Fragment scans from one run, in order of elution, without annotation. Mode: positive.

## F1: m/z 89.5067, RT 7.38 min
55.9347 / 603
56.9650 / 999
64.9608 / 59
72.9371 / 421
84.0856 / 51

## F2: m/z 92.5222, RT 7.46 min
52.0186 / 888
53.0219 / 49
56.9652 / 319
58.9611 / 129
59.9306 / 361
60.9580 / 999
61.9283 / 55
62.9293 / 227
64.9550 / 54
67.9753 / 64
84.9596 / 86

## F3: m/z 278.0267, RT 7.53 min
50.9633 / 33
51.0611 / 33
56.9651 / 999
73.9915 / 54
92.9604 / 32
112.0780 / 36
181.0256 / 42
184.1333 / 40
231.0086 / 46
231.9953 / 381
236.0716 / 62
243.0332 / 52
250.0062 / 475
255.0099 / 48

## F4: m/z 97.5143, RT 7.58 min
55.9346 / 189
56.9651 / 999
69.0334 / 16
71.9515 / 15
72.9371 / 128
90.9478 / 58

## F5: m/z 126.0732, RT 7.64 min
53.0391 / 12
55.0181 / 12
55.0546 / 43
56.9651 / 999
67.9349 / 10
71.9520 / 99
81.0699 / 13
84.9596 / 602
93.0365 / 104
102.9702 / 215
120.9807 / 128

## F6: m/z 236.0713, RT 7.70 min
54.9173 / 61
56.9651 / 999
73.9913 / 112
87.0030 / 73
96.9230 / 68
189.1717 / 87
231.9947 / 274
236.0711 / 139

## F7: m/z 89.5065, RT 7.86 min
55.9347 / 550
56.9650 / 999
72.9371 / 480
81.9666 / 44
83.0528 / 41

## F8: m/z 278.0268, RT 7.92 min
56.9651 / 999
73.9915 / 37
74.9753 / 43
82.0127 / 33
82.1007 / 28
151.0111 / 29
170.1118 / 31
231.9952 / 359
236.0731 / 108
250.0057 / 438
255.0102 / 45
262.9446 / 32

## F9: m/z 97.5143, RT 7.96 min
55.9346 / 213
56.9651 / 999
72.9372 / 164
90.9479 / 95

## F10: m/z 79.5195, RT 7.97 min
53.0025 / 366
54.1968 / 43
55.4018 / 51
56.9651 / 999
63.9979 / 60

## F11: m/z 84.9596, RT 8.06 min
56.9651 / 999
70.3368 / 49
71.9520 / 117
72.7460 / 54
84.9597 / 113

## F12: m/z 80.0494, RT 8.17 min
53.0025 / 368
56.9651 / 999
57.9347 / 55
58.0078 / 55
58.9277 / 52
70.0387 / 59
80.0498 / 109

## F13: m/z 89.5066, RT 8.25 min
51.1962 / 39
55.9347 / 488
56.9651 / 999
72.9372 / 245
87.2902 / 44

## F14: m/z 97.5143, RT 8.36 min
55.9346 / 184
56.9651 / 999
59.0496 / 16
72.9370 / 142
90.9478 / 24
91.9242 / 19

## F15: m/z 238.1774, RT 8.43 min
56.9651 / 834
73.9913 / 60
74.0144 / 50
154.9321 / 50
231.9957 / 67
238.1777 / 999

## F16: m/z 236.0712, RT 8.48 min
56.9651 / 999
73.9913 / 86
197.8284 / 42
198.8538 / 54
231.9954 / 179
236.0706 / 58

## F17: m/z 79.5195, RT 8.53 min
53.0026 / 352
56.9650 / 999
63.9981 / 96
66.9654 / 49

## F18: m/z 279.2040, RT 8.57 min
56.9650 / 999
130.8490 / 57
149.0229 / 64
231.9953 / 355
250.0065 / 319
251.0095 / 69
279.2047 / 468

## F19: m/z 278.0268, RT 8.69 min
50.9517 / 21
51.0232 / 22
56.9651 / 999
73.9913 / 55
98.8664 / 27
108.9677 / 29
207.7919 / 27
231.9951 / 424
236.0714 / 58
250.0060 / 402
255.0116 / 40
273.0230 / 47

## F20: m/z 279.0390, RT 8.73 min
56.9651 / 999
73.9915 / 46
231.9948 / 371
250.0050 / 306
263.2892 / 48
279.0393 / 660

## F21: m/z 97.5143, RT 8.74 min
55.9347 / 184
56.9651 / 999
72.9371 / 146
79.9094 / 17
90.9478 / 75
91.9210 / 28

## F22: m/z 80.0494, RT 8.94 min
53.0026 / 634
56.9650 / 999
80.0494 / 391

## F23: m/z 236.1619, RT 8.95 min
52.9808 / 24
55.9347 / 29
56.9651 / 999
73.9913 / 148
231.9941 / 336
236.1619 / 139

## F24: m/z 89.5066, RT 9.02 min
55.9347 / 870
56.9651 / 999
57.9350 / 103
72.9371 / 700

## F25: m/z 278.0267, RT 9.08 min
51.0234 / 20
56.9651 / 999
61.9554 / 22
66.9692 / 23
73.9912 / 59
141.9045 / 22
153.2014 / 28
231.9955 / 393
236.0702 / 44
250.0055 / 463
251.9222 / 28
255.0114 / 63
273.0217 / 50

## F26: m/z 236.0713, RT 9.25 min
53.9975 / 42
56.9650 / 999
82.1061 / 52
231.9945 / 260
236.0705 / 97

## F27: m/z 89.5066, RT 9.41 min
55.9347 / 889
56.9651 / 999
57.9351 / 63
69.9734 / 41
72.9371 / 674
74.9488 / 48

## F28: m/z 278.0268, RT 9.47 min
56.9651 / 999
58.9597 / 32
70.9383 / 33
101.0599 / 36
200.0639 / 35
231.9948 / 362
233.9486 / 37
236.0715 / 144
250.0054 / 470

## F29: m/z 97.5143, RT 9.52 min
55.9347 / 237
56.9651 / 999
72.9372 / 155
90.9476 / 47
91.9236 / 31

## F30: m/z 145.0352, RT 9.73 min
55.9303 / 20
56.9651 / 218
58.0654 / 46
60.0447 / 22
62.9293 / 999
84.9598 / 110
88.0756 / 95
91.9454 / 32
97.0077 / 420
112.9073 / 22
121.9660 / 317
122.0192 / 349

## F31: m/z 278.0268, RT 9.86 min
50.9275 / 21
56.9651 / 999
73.9916 / 41
74.9757 / 30
231.9952 / 467
236.0725 / 41
250.0054 / 597
255.0118 / 48

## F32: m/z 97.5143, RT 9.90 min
55.9347 / 209
56.9651 / 999
72.9370 / 162
79.0644 / 22
90.9476 / 25

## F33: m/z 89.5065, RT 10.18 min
55.9347 / 999
56.9651 / 810
57.9350 / 105
72.9371 / 520

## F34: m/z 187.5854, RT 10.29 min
50.0155 / 34
51.0234 / 42
53.0025 / 42
55.9347 / 123
56.9651 / 999
57.0702 / 571
68.9944 / 23
72.9371 / 35
73.9914 / 117
74.9755 / 24
79.9646 / 24
88.0215 / 37

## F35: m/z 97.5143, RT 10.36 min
55.9347 / 197
56.9651 / 999
72.9372 / 149
90.9478 / 55

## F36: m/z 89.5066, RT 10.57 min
55.9347 / 999
56.9651 / 728
57.9351 / 131
72.9373 / 636

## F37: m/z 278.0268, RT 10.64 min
51.0234 / 25
56.9651 / 999
57.0311 / 25
73.9914 / 33
209.8494 / 27
231.9952 / 454
236.0731 / 40
250.0057 / 504
255.0110 / 108

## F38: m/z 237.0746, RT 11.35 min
50.9143 / 33
56.9651 / 999
57.0703 / 41
60.9091 / 36
73.9915 / 50
196.1692 / 166
231.9954 / 212

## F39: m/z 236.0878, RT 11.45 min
51.0233 / 62
53.0025 / 38
55.9257 / 44
55.9348 / 52
56.9651 / 999
58.0456 / 39
73.9915 / 62
91.9244 / 91
136.0157 / 51
213.9860 / 70
231.9945 / 262

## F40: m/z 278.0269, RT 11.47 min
56.9651 / 999
63.9135 / 23
71.0388 / 25
73.9914 / 54
81.0704 / 26
91.9243 / 40
131.1448 / 29
231.9948 / 376
236.0717 / 114
250.0057 / 456
255.0113 / 107

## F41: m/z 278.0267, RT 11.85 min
51.0234 / 44
56.9651 / 999
57.0701 / 40
73.9913 / 37
74.9754 / 43
213.9846 / 36
231.9950 / 484
232.9984 / 32
236.0717 / 122
237.0750 / 28
250.0056 / 508
251.0095 / 30
255.0107 / 108
273.0216 / 57

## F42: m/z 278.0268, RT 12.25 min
51.0232 / 39
56.9651 / 999
57.0702 / 47
60.9272 / 35
67.0543 / 35
73.9911 / 48
76.9318 / 30
81.0700 / 45
146.1098 / 38
231.9950 / 423
236.0716 / 133
250.0054 / 578
255.0105 / 62

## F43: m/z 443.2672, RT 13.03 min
56.9651 / 999
71.9520 / 52
91.9217 / 162
93.8615 / 32
134.0218 / 37
147.0155 / 32
219.1435 / 35
285.0348 / 36
341.2377 / 322
342.2399 / 38
359.2488 / 63
443.2675 / 358

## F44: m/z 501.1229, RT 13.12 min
51.9402 / 60
56.9652 / 136
58.0394 / 56
88.1033 / 59
100.0697 / 57
206.7840 / 63
219.0920 / 64
270.7564 / 67
501.1245 / 999

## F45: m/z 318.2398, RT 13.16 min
56.9651 / 168
69.0695 / 39
116.9470 / 41
210.0596 / 51
315.7452 / 42
318.2398 / 999

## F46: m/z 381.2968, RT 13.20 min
52.7999 / 42
53.2787 / 43
78.7054 / 43
184.0732 / 102
220.3899 / 59
264.2723 / 51
381.2970 / 999

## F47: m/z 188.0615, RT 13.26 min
51.0812 / 44
53.0026 / 72
55.0542 / 50
55.9347 / 244
56.9651 / 999
57.0701 / 473
59.9305 / 55
72.9373 / 86
106.9042 / 73
164.9846 / 70

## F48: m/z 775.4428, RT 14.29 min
60.0810 / 18
63.9421 / 10
86.0963 / 97
124.9998 / 60
159.0080 / 91
174.1380 / 13
184.0733 / 193
313.1820 / 83
399.2175 / 999
400.2203 / 131

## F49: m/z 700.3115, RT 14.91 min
67.0293 / 31
86.0963 / 40
91.9241 / 155
184.0737 / 118
214.9840 / 32
240.7805 / 29
408.8636 / 36
436.8806 / 31
537.3721 / 34
639.8708 / 40
659.2870 / 999
660.2894 / 192

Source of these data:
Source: Homo sapiens
Mass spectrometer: Q Exactive
Sample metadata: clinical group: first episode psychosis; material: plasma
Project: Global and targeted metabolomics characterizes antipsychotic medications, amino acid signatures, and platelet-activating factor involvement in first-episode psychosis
